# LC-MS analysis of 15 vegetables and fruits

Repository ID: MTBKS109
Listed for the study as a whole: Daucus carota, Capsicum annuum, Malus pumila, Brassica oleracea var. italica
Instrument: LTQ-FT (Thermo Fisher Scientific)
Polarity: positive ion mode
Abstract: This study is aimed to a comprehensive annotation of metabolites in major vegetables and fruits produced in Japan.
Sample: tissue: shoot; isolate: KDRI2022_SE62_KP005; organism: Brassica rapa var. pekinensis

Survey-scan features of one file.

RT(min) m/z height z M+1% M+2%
79.41 677.371 8.5e3 - - -
79.61 616.344 1.5e4 - - -
79.61 404.319 6.3e3 - - -
79.68 342.336 2.7e4 - - -
79.68 361.277 4.5e3 - - -
79.77 383.259 1.1e4 - - -
79.85 358.367 3.5e4 1 30 -
79.85 283.262 6.3e3 - - -
79.93 671.962 1.2e4 - - -
79.93 426.288 5.8e3 - - -
80.01 962.571 2.1e4 - - -
80.01 675.748 2.1e4 - - -
80.01 843.094 1.4e4 - - -
80.01 500.274 9.3e3 - - -
80.01 673.645 6.0e3 - - -
80.01 287.123 5.0e3 - - -
80.08 486.290 3.0e4 - - -
80.08 337.273 2.3e4 - - -
80.08 971.611 1.9e4 - - -
80.08 516.247 1.1e4 - - -
80.08 967.415 9.5e3 - - -
80.08 460.280 8.2e3 - - -
80.08 279.136 6.3e3 - - -
80.08 675.319 5.5e3 - - -
80.08 513.271 4.9e3 - - -
80.14 343.266 5.8e4 1 25 -
80.14 399.235 9.5e3 - - -
80.14 287.047 7.8e3 - - -
80.14 1381.101 6.9e3 - - -
80.14 313.273 6.2e3 - - -
80.14 219.076 4.9e3 - - -
80.21 314.341 1.3e4 - - -
80.21 325.255 1.2e4 - - -
80.21 313.236 5.1e3 - - -
80.21 643.587 4.7e3 - - -
80.28 610.566 7.2e3 - - -
80.28 429.207 6.7e3 - - -
80.28 613.689 6.1e3 - - -
80.28 502.312 5.1e3 - - -
80.36 685.202 4.8e3 - - -
80.44 467.276 2.3e4 1 33 -
80.44 487.291 7.2e3 - - -
80.51 374.362 3.7e4 1 23 -
80.51 520.267 1.7e4 - - -
80.59 595.286 8.8e3 - - -
80.59 577.277 7.6e3 - - -
80.59 339.235 6.8e3 - - -
80.65 674.481 1.3e4 - - -
80.65 748.638 1.0e4 - - -
80.65 523.246 5.2e3 - - -
80.78 368.352 1.7e4 - - -
80.78 390.302 1.2e4 - - -
80.78 596.331 7.2e3 - - -
80.78 271.209 6.9e3 - - -
80.78 447.218 5.3e3 - - -
80.83 962.239 9.6e3 - - -
80.88 335.257 6.5e3 - - -
80.95 497.310 6.1e4 1 28 -
80.95 537.303 4.6e4 - - -
80.95 515.321 2.2e4 1 23 -
80.95 1120.600 6.7e3 - - -
80.95 287.221 5.4e3 - - -
81.01 604.370 6.1e3 - - -
81.01 482.319 5.9e3 - - -
81.06 256.227 9.3e3 - - -
81.13 326.378 1.2e4 - - -
81.18 359.261 2.9e4 - - -
81.18 331.283 7.5e3 - - -
81.18 333.298 4.7e3 - - -
81.22 672.416 2.8e4 1 46 -
81.22 677.371 1.6e4 - - -
81.22 693.347 1.3e4 - - -
81.22 493.337 4.6e3 - - -
81.27 655.386 1.5e4 - - -
81.27 666.600 4.7e3 - - -
81.33 360.261 7.5e3 - - -
81.40 466.292 2.0e4 - - -
81.40 959.683 6.8e3 - - -
81.40 394.297 6.1e3 - - -
81.40 441.971 4.5e3 - - -
81.48 479.297 6.7e3 - - -
81.54 397.217 2.5e4 - - -
81.54 642.360 1.4e4 - - -
81.72 556.322 1.5e4 1 38 -
81.78 494.324 4.1e4 - - -
81.78 698.432 7.1e3 - - -
81.78 279.231 4.6e3 - - -
81.84 653.534 5.5e3 - - -
81.90 199.133 5.9e3 - - -
81.98 512.270 7.2e3 - - -
82.05 504.308 2.0e4 - - -
82.05 311.221 1.1e4 - - -
82.12 532.347 5.7e4 1 31 -
82.12 553.276 4.6e4 1 33 -
82.12 353.268 3.8e4 1 17 -
82.12 537.303 3.1e4 1 30 -
82.12 515.321 2.0e4 1 20 -
82.12 293.211 6.8e3 - - -
82.12 613.687 6.4e3 - - -
82.18 964.818 1.2e4 - - -
